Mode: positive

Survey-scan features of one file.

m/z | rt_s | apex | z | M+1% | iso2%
145.930 | 6 | 3.0e1 | - | - | -
117.938 | 10 | 2.1e1 | - | - | -
143.958 | 19 | 2.1e1 | - | - | -
117.936 | 20 | 2.1e1 | - | - | -
117.936 | 24 | 2.3e1 | - | - | -
186.957 | 25 | 2.5e1 | - | - | -
130.966 | 26 | 3.7e1 | - | - | -
145.935 | 27 | 2.5e1 | - | - | -
143.962 | 27 | 2.3e1 | - | - | -
145.931 | 30 | 3.0e1 | - | - | -
128.950 | 34 | 3.9e1 | - | - | -
117.938 | 36 | 2.9e1 | - | - | -
130.965 | 37 | 3.1e1 | - | - | -
130.968 | 38 | 3.5e1 | - | - | -
128.953 | 39 | 3.2e1 | - | - | -
146.165 | 41 | 5.6e1 | - | - | -
129.030 | 42 | 6.8e1 | - | - | -
755.845 | 42 | 6.7e1 | - | - | -
752.854 | 42 | 5.6e1 | - | - | -
115.990 | 42 | 3.1e1 | - | - | -
527.880 | 43 | 9.9e1 | - | - | -
525.899 | 43 | 9.4e1 | - | - | -
498.904 | 43 | 8.2e1 | - | - | -
386.918 | 43 | 8.1e1 | - | - | -
611.882 | 43 | 8.0e1 | - | - | -
214.913 | 43 | 7.9e1 | - | - | -
444.820 | 43 | 7.8e1 | - | - | -
754.848 | 43 | 7.6e1 | - | - | -
753.848 | 43 | 6.6e1 | - | - | -
556.858 | 43 | 6.4e1 | - | - | -
441.876 | 43 | 6.4e1 | - | - | -
869.822 | 43 | 6.2e1 | - | - | -
263.930 | 43 | 6.1e1 | - | - | -
451.896 | 43 | 6.0e1 | - | - | -
583.883 | 43 | 5.9e1 | - | - | -
215.914 | 43 | 5.4e1 | - | - | -
582.890 | 43 | 5.0e1 | - | - | -
585.882 | 43 | 4.8e1 | - | - | -
529.874 | 43 | 4.8e1 | - | - | -
758.821 | 43 | 4.7e1 | - | - | -
454.884 | 43 | 4.5e1 | - | - | -
132.999 | 43 | 4.4e1 | - | - | -
110.316 | 43 | 4.3e1 | - | - | -
123.042 | 43 | 4.2e1 | - | - | -
725.858 | 43 | 4.1e1 | - | - | -
110.679 | 43 | 3.9e1 | - | - | -
242.000 | 43 | 3.8e1 | - | - | -
243.015 | 43 | 3.8e1 | - | - | -
899.790 | 43 | 3.6e1 | - | - | -
354.927 | 43 | 3.4e1 | - | - | -
786.803 | 43 | 3.4e1 | - | - | -
711.791 | 43 | 3.4e1 | - | - | -
297.943 | 43 | 3.3e1 | - | - | -
898.804 | 43 | 2.9e1 | - | - | -
986.783 | 43 | 2.5e1 | - | - | -
709.777 | 43 | 2.3e1 | - | - | -
617.841 | 43 | 2.2e1 | - | - | -
588.824 | 43 | 2.2e1 | - | - | -
984.787 | 43 | 2.2e1 | - | - | -
218.984 | 43 | 2.2e1 | - | - | -
186.963 | 43 | 2.2e1 | - | - | -
843.824 | 43 | 2.1e1 | - | - | -
356.922 | 43 | 2.0e1 | - | - | -
269.946 | 43 | 9.7e1 | - | - | -
299.899 | 43 | 8.7e1 | - | - | -
452.896 | 43 | 8.7e1 | - | - | -
613.870 | 43 | 8.3e1 | - | - | -
112.967 | 43 | 8.1e1 | - | - | -
255.938 | 43 | 7.5e1 | - | - | -
450.900 | 43 | 7.4e1 | - | - | -
614.873 | 43 | 6.8e1 | - | - | -
584.880 | 43 | 6.5e1 | - | - | -
645.844 | 43 | 6.4e1 | - | - | -
497.907 | 43 | 6.2e1 | - | - | -
528.877 | 43 | 6.0e1 | - | - | -
496.904 | 43 | 6.0e1 | - | - | -
870.822 | 43 | 5.6e1 | - | - | -
683.825 | 43 | 4.9e1 | - | - | -
675.808 | 43 | 4.9e1 | - | - | -
481.855 | 43 | 4.8e1 | - | - | -
265.931 | 43 | 4.6e1 | - | - | -
222.907 | 43 | 4.6e1 | - | - | -
871.807 | 43 | 4.6e1 | - | - | -
256.940 | 43 | 4.0e1 | - | - | -
483.849 | 43 | 4.0e1 | - | - | -
841.831 | 43 | 3.8e1 | - | - | -
152.038 | 43 | 3.5e1 | - | - | -
928.781 | 43 | 3.1e1 | - | - | -
153.033 | 43 | 2.9e1 | - | - | -
116.989 | 43 | 2.8e1 | - | - | -
232.923 | 43 | 2.5e1 | - | - | -
839.836 | 43 | 2.4e1 | - | - | -
827.808 | 43 | 2.3e1 | - | - | -
883.813 | 43 | 2.2e1 | - | - | -
151.948 | 43 | 2.2e1 | - | - | -
674.824 | 44 | 6.1e1 | - | - | -
100.024 | 44 | 5.6e1 | - | - | -
757.830 | 44 | 4.4e1 | - | - | -
703.784 | 44 | 3.8e1 | - | - | -
105.003 | 44 | 3.8e1 | - | - | -
149.955 | 44 | 3.1e1 | - | - | -
616.853 | 44 | 3.0e1 | - | - | -
265.925 | 44 | 2.9e1 | - | - | -
697.860 | 44 | 2.4e1 | - | - | -
231.923 | 44 | 8.6e1 | - | - | -
567.845 | 44 | 3.1e1 | - | - | -
117.945 | 44 | 2.5e1 | - | - | -
1238.312 | 48 | 6.3e1 | - | - | -
105.109 | 50 | 9.6e1 | - | - | -
680.661 | 50 | 6.4e1 | - | - | -
134.046 | 50 | 6.2e1 | - | - | -
176.891 | 50 | 4.6e1 | - | - | -
304.147 | 51 | 5.4e1 | - | - | -
298.988 | 51 | 4.8e1 | - | - | -
133.059 | 51 | 4.1e1 | - | - | -
120.065 | 51 | 6.9e1 | - | - | -
131.053 | 52 | 6.1e1 | - | - | -
197.008 | 53 | 9.6e1 | - | - | -
277.029 | 53 | 3.7e1 | - | - | -
605.002 | 53 | 2.9e1 | - | - | -
129.055 | 55 | 6.9e1 | - | - | -
264.020 | 55 | 6.8e1 | - | - | -
134.044 | 55 | 6.6e1 | - | - | -
219.097 | 56 | 9.1e1 | - | - | -
1209.357 | 56 | 7.4e1 | - | - | -
259.083 | 56 | 6.2e1 | - | - | -
852.239 | 56 | 5.8e1 | - | - | -
666.175 | 56 | 5.8e1 | - | - | -
109.028 | 56 | 5.8e1 | - | - | -
1371.403 | 56 | 4.8e1 | - | - | -
1027.350 | 56 | 4.8e1 | - | - | -
324.061 | 56 | 3.9e1 | - | - | -
204.085 | 56 | 3.7e1 | - | - | -
115.038 | 56 | 3.6e1 | - | - | -
152.056 | 56 | 3.6e1 | - | - | -
136.061 | 56 | 7.5e1 | - | - | -
696.213 | 56 | 7.3e1 | 2 | 86 | -
146.091 | 56 | 7.2e1 | - | - | -
1578.976 | 57 | 9.0e1 | 2 | 104 | -
613.152 | 57 | 8.5e1 | - | - | -
643.160 | 57 | 8.3e1 | - | - | -
448.164 | 57 | 6.9e1 | - | - | -
1751.018 | 57 | 6.3e1 | - | - | -
525.652 | 57 | 6.0e1 | - | - | -
462.184 | 57 | 5.9e1 | - | - | -
820.237 | 57 | 5.3e1 | - | - | -
541.130 | 57 | 4.9e1 | - | - | -
1920.587 | 57 | 4.4e1 | 1 | 107 | -
1570.989 | 57 | 4.1e1 | - | - | -
558.083 | 57 | 3.9e1 | - | - | -
475.173 | 57 | 3.6e1 | - | - | -
1580.461 | 57 | 3.4e1 | - | - | -
738.148 | 57 | 8.8e1 | - | - | -
739.148 | 57 | 7.8e1 | - | - | -
381.644 | 57 | 7.6e1 | - | - | -
576.089 | 57 | 5.0e1 | - | - | -
381.542 | 57 | 5.0e1 | - | - | -
354.096 | 57 | 4.7e1 | - | - | -
673.166 | 57 | 3.1e1 | - | - | -
1543.342 | 58 | 9.8e1 | 1 | 62 | -
776.101 | 58 | 4.1e1 | - | - | -
1141.236 | 58 | 4.1e1 | - | - | -
414.047 | 58 | 3.4e1 | - | - | -
805.178 | 58 | 7.3e1 | - | - | -
1581.300 | 58 | 5.5e1 | - | - | -
455.005 | 58 | 4.6e1 | - | - | -
553.049 | 58 | 2.7e1 | - | - | -
1582.274 | 58 | 2.6e1 | - | - | -
797.131 | 59 | 7.6e1 | - | - | -
569.106 | 59 | 3.7e1 | - | - | -
1240.186 | 59 | 3.3e1 | - | - | -
1185.241 | 59 | 3.3e1 | - | - | -
1241.205 | 59 | 3.1e1 | - | - | -
184.071 | 59 | 2.5e1 | - | - | -
227.016 | 59 | 5.6e1 | - | - | -
501.029 | 59 | 5.2e1 | - | - | -
169.013 | 59 | 4.6e1 | - | - | -
799.116 | 59 | 4.4e1 | - | - | -
965.178 | 59 | 4.0e1 | - | - | -
874.074 | 59 | 3.6e1 | - | - | -
1223.227 | 59 | 3.2e1 | - | - | -
1566.324 | 59 | 3.0e1 | - | - | -
843.138 | 60 | 6.5e1 | - | - | -
860.121 | 60 | 5.8e1 | - | - | -
861.115 | 60 | 5.5e1 | - | - | -
244.990 | 60 | 5.1e1 | - | - | -
175.119 | 60 | 3.7e1 | - | - | -
1337.184 | 60 | 3.4e1 | - | - | -
995.042 | 60 | 2.6e1 | - | - | -
897.083 | 60 | 2.4e1 | - | - | -
807.172 | 60 | 2.4e1 | - | - | -
174.888 | 60 | 2.0e1 | - | - | -
499.110 | 60 | 3.0e1 | - | - | -
1246.186 | 60 | 2.1e1 | - | - | -
1239.190 | 61 | 5.9e1 | - | - | -
463.057 | 61 | 3.9e1 | - | - | -
1241.165 | 61 | 2.5e1 | - | - | -
509.018 | 61 | 2.6e1 | - | - | -
781.145 | 61 | 2.4e1 | - | - | -
561.034 | 62 | 2.2e1 | - | - | -
576.095 | 62 | 4.4e1 | 1 | 56 | -
708.212 | 62 | 3.2e1 | - | - | -
525.159 | 62 | 3.1e1 | 2 | 55 | -
839.115 | 62 | 2.3e1 | - | - | -
775.130 | 62 | 2.0e1 | - | - | -
837.127 | 63 | 8.0e1 | - | - | -
738.138 | 63 | 7.0e1 | - | - | -
325.112 | 63 | 6.5e1 | - | - | -
367.107 | 63 | 3.3e1 | - | - | -
396.033 | 64 | 6.0e1 | 1 | 39 | -
836.120 | 64 | 5.8e1 | - | - | -
558.079 | 64 | 2.6e1 | - | - | -
294.005 | 64 | 2.1e1 | - | - | -
897.073 | 64 | 2.0e1 | - | - | -
279.040 | 64 | 5.2e1 | - | - | -
275.990 | 64 | 4.9e1 | - | - | -
495.015 | 64 | 4.5e1 | - | - | -
806.169 | 64 | 2.8e1 | - | - | -
838.125 | 64 | 2.3e1 | - | - | -
230.989 | 65 | 3.1e1 | - | - | -
335.060 | 65 | 2.7e1 | - | - | -
476.152 | 66 | 4.8e1 | - | - | -
348.076 | 66 | 2.3e1 | - | - | -
115.040 | 68 | 2.3e1 | - | - | -
531.054 | 68 | 3.0e1 | - | - | -
123.046 | 70 | 3.1e1 | - | - | -
277.025 | 71 | 5.3e1 | - | - | -
147.075 | 71 | 4.6e1 | - | - | -
139.034 | 71 | 4.0e1 | - | - | -
134.044 | 72 | 3.1e1 | - | - | -
543.123 | 73 | 8.4e1 | - | - | -
490.177 | 73 | 2.4e1 | - | - | -
230.986 | 73 | 2.4e1 | - | - | -
362.998 | 74 | 3.3e1 | - | - | -
325.040 | 74 | 7.2e1 | - | - | -
476.158 | 75 | 2.6e1 | - | - | -
129.021 | 75 | 2.6e1 | - | - | -
150.058 | 75 | 2.6e1 | - | - | -
490.169 | 76 | 2.9e1 | - | - | -
589.066 | 77 | 2.8e1 | - | - | -
738.145 | 77 | 2.7e1 | - | - | -
134.041 | 77 | 2.6e1 | - | - | -
837.117 | 77 | 2.4e1 | - | - | -
277.105 | 78 | 6.8e1 | - | - | -
397.034 | 78 | 2.6e1 | - | - | -
277.100 | 78 | 5.6e1 | - | - | -
275.989 | 78 | 5.2e1 | - | - | -
543.120 | 79 | 8.6e1 | - | - | -
460.200 | 79 | 7.9e1 | - | - | -
127.039 | 79 | 4.1e1 | - | - | -
152.056 | 80 | 6.0e1 | - | - | -
189.041 | 80 | 2.6e1 | - | - | -
115.040 | 80 | 2.6e1 | - | - | -
279.030 | 80 | 2.5e1 | - | - | -
112.048 | 80 | 2.2e1 | - | - | -
136.060 | 80 | 9.2e1 | - | - | -
161.091 | 80 | 8.9e1 | - | - | -
124.038 | 80 | 4.6e1 | - | - | -
130.087 | 80 | 2.5e1 | - | - | -
189.036 | 81 | 2.8e1 | - | - | -
451.041 | 82 | 2.8e1 | - | - | -
215.016 | 82 | 2.6e1 | - | - | -
383.069 | 82 | 4.2e1 | - | - | -
127.038 | 83 | 2.5e1 | - | - | -
157.015 | 84 | 2.5e1 | - | - | -
495.022 | 84 | 2.0e1 | - | - | -
419.970 | 85 | 2.3e1 | - | - | -
383.079 | 85 | 3.1e1 | - | - | -
492.164 | 86 | 2.1e1 | - | - | -
104.053 | 87 | 3.6e1 | - | - | -
308.088 | 88 | 2.1e1 | - | - | -
544.066 | 88 | 2.9e1 | - | - | -
247.038 | 88 | 2.3e1 | - | - | -
148.060 | 89 | 3.9e1 | - | - | -
449.968 | 90 | 7.8e1 | - | - | -
143.035 | 90 | 6.3e1 | - | - | -
261.055 | 90 | 6.0e1 | - | - | -
125.023 | 90 | 5.5e1 | - | - | -
222.059 | 90 | 5.1e1 | - | - | -
461.968 | 90 | 3.6e1 | - | - | -
601.061 | 90 | 2.4e1 | - | - | -
113.024 | 90 | 7.9e1 | - | - | -
141.019 | 90 | 6.1e1 | - | - | -
405.980 | 90 | 5.3e1 | - | - | -
123.007 | 90 | 2.9e1 | - | - | -
170.017 | 90 | 2.6e1 | - | - | -
244.990 | 90 | 2.5e1 | - | - | -
425.999 | 90 | 2.2e1 | - | - | -
450.976 | 91 | 4.2e1 | - | - | -
115.038 | 91 | 2.2e1 | - | - | -
215.013 | 91 | 9.0e1 | - | - | -
157.015 | 91 | 4.4e1 | - | - | -
215.016 | 92 | 8.8e1 | - | - | -
230.989 | 92 | 5.7e1 | - | - | -
157.011 | 92 | 5.3e1 | - | - | -
440.980 | 92 | 5.3e1 | - | - | -
277.035 | 92 | 4.9e1 | - | - | -
248.028 | 92 | 3.5e1 | - | - | -
409.014 | 92 | 2.9e1 | - | - | -
201.955 | 92 | 2.1e1 | - | - | -
589.065 | 92 | 3.9e1 | - | - | -
588.056 | 92 | 2.8e1 | - | - | -
338.085 | 93 | 3.8e1 | - | - | -
348.067 | 93 | 3.4e1 | - | - | -
673.178 | 93 | 8.0e1 | - | - | -
229.152 | 93 | 5.9e1 | - | - | -
674.168 | 93 | 2.5e1 | - | - | -
113.961 | 95 | 2.9e1 | - | - | -
148.057 | 95 | 2.8e1 | - | - | -
524.195 | 97 | 3.2e1 | - | - | -
275.989 | 97 | 2.8e1 | - | - | -
113.964 | 97 | 2.4e1 | - | - | -
166.062 | 98 | 2.8e1 | - | - | -
256.128 | 100 | 3.7e1 | - | - | -
141.959 | 104 | 4.1e1 | - | - | -
365.101 | 104 | 4.1e1 | - | - | -
158.963 | 104 | 3.5e1 | - | - | -
275.994 | 104 | 2.9e1 | - | - | -
128.952 | 104 | 2.3e1 | - | - | -
322.080 | 105 | 3.7e1 | 1 | 22 | -
348.069 | 108 | 3.8e1 | - | - | -
696.077 | 109 | 7.2e1 | - | - | -
556.135 | 109 | 5.3e1 | - | - | -
121.066 | 109 | 2.3e1 | - | - | -
257.561 | 109 | 2.0e1 | - | - | -
278.567 | 110 | 3.1e1 | - | - | -
313.568 | 110 | 3.0e1 | - | - | -
331.067 | 110 | 2.7e1 | - | - | -
128.951 | 110 | 2.2e1 | - | - | -
113.035 | 111 | 5.8e1 | - | - | -
333.137 | 111 | 3.8e1 | - | - | -
113.032 | 112 | 6.3e1 | - | - | -
365.104 | 112 | 2.7e1 | - | - | -
245.026 | 112 | 2.7e1 | - | - | -
524.196 | 113 | 5.1e1 | - | - | -
205.036 | 113 | 3.2e1 | - | - | -
275.017 | 113 | 3.0e1 | - | - | -
269.562 | 113 | 2.2e1 | - | - | -
538.123 | 114 | 6.2e1 | 1 | 20 | -
298.563 | 114 | 5.6e1 | - | - | -
119.049 | 114 | 4.7e1 | - | - | -
152.057 | 114 | 8.1e1 | - | - | -
147.041 | 114 | 7.1e1 | - | - | -
259.044 | 114 | 7.1e1 | - | - | -
289.969 | 114 | 6.8e1 | - | - | -
269.157 | 114 | 6.3e1 | - | - | -
666.075 | 114 | 6.0e1 | - | - | -
219.133 | 114 | 4.5e1 | - | - | -
189.957 | 114 | 3.5e1 | - | - | -
381.083 | 114 | 2.8e1 | - | - | -
242.555 | 114 | 2.2e1 | - | - | -
316.079 | 115 | 2.9e1 | - | - | -
241.154 | 115 | 8.0e1 | - | - | -
221.092 | 115 | 2.5e1 | - | - | -
213.977 | 115 | 2.2e1 | - | - | -
142.049 | 116 | 3.3e1 | - | - | -
169.011 | 116 | 3.5e1 | - | - | -
159.025 | 116 | 2.8e1 | - | - | -
189.122 | 117 | 3.5e1 | - | - | -
130.967 | 117 | 2.8e1 | - | - | -
462.249 | 118 | 4.6e1 | - | - | -
260.162 | 118 | 4.1e1 | - | - | -
121.064 | 119 | 7.6e1 | 1 | 9 | -
916.322 | 120 | 2.3e1 | - | - | -
233.149 | 122 | 4.5e1 | - | - | -
116.071 | 122 | 4.3e1 | - | - | -
781.306 | 122 | 2.2e1 | - | - | -
284.094 | 123 | 5.9e1 | - | - | -
258.146 | 123 | 3.9e1 | - | - | -
288.200 | 123 | 3.8e1 | - | - | -
474.213 | 123 | 3.7e1 | - | - | -
385.250 | 123 | 2.7e1 | - | - | -
193.123 | 123 | 2.1e1 | - | - | -
128.950 | 125 | 2.9e1 | - | - | -
261.142 | 126 | 4.3e1 | - | - | -
184.057 | 127 | 3.1e1 | - | - | -
141.957 | 127 | 4.2e1 | - | - | -
141.960 | 128 | 3.8e1 | - | - | -
306.038 | 128 | 3.6e1 | - | - | -
275.108 | 129 | 7.9e1 | - | - | -
203.136 | 130 | 3.5e1 | - | - | -
478.105 | 131 | 4.6e1 | - | - | -
261.143 | 132 | 8.3e1 | - | - | -
568.136 | 132 | 5.5e1 | - | - | -
130.968 | 132 | 3.8e1 | - | - | -
203.080 | 132 | 3.7e1 | - | - | -
130.965 | 133 | 3.7e1 | - | - | -
307.072 | 133 | 2.3e1 | - | - | -
150.055 | 134 | 2.6e1 | - | - | -
173.079 | 134 | 2.1e1 | - | - | -
269.111 | 135 | 4.9e1 | - | - | -
275.106 | 135 | 6.4e1 | - | - | -
351.095 | 136 | 3.9e1 | - | - | -
491.195 | 136 | 3.7e1 | - | - | -
177.100 | 136 | 2.2e1 | - | - | -
204.138 | 136 | 2.1e1 | - | - | -
358.203 | 136 | 2.2e1 | - | - | -
203.139 | 137 | 8.5e1 | - | - | -
130.968 | 138 | 3.1e1 | - | - | -
538.125 | 139 | 8.0e1 | - | - | -
